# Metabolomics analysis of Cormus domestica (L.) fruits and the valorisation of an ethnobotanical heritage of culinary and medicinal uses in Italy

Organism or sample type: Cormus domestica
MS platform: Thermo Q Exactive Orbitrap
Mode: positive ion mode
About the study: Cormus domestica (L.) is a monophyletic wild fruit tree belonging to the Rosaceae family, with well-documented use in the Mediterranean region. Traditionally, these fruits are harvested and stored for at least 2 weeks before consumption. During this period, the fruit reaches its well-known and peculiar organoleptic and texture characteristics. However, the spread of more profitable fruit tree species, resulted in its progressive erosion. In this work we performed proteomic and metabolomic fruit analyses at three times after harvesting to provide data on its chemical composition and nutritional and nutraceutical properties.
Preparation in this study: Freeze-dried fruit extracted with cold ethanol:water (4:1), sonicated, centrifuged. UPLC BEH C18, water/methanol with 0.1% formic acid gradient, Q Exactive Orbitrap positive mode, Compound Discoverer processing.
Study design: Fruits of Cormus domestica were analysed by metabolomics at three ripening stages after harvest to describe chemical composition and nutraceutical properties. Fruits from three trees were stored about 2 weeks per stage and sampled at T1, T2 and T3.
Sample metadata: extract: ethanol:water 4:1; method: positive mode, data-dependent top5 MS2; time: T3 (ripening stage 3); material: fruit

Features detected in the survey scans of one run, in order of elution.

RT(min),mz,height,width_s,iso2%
4.06,453.1002,1.4e6,4,-
4.06,273.1672,9.7e5,4,-
4.06,357.1178,7.4e5,3,-
4.06,237.0733,5.2e5,5,-
4.08,409.1104,2.5e6,3,-
4.08,223.0939,2.2e6,5,-
4.08,225.0744,1.7e6,7,-
4.08,271.1515,1.1e6,4,-
4.08,207.0653,1.1e6,5,-
4.08,547.1445,8.9e5,4,-
4.08,243.0394,7.6e5,3,-
4.08,279.0839,7.2e5,7,-
4.08,307.0924,6.3e5,3,-
4.08,258.1336,5.1e5,5,-
4.08,246.1699,5.1e5,7,-
4.09,343.1363,1.1e6,3,-
4.09,729.1639,8.5e5,4,-
4.09,497.1073,6.8e5,3,-
4.09,197.1145,5.6e5,3,-
4.10,281.1359,4.5e6,3,-
4.10,237.1095,2.1e6,5,-
4.10,309.1308,2.0e6,11,-
4.10,229.1407,1.1e6,5,-
4.10,241.1433,7.5e5,3,-
4.10,260.1855,5.4e5,5,-
4.12,324.1053,1.1e6,3,-
4.12,182.1149,9.8e5,3,-
4.12,336.2379,6.4e5,4,-
4.12,215.0444,4.9e5,7,-
4.13,329.1569,3.1e6,5,-
4.13,171.0987,1.5e6,17,-
4.13,501.1577,1.1e6,3,-
4.13,291.1802,1.0e6,4,-
4.13,302.1232,7.1e5,3,-
4.14,129.0521,5.8e6,236,-
4.14,391.1573,2.1e6,3,-
4.14,381.1154,1.4e6,3,-
4.14,285.1308,1.3e6,5,-
4.16,265.1046,4.1e6,4,-
4.16,341.1570,2.4e6,4,-
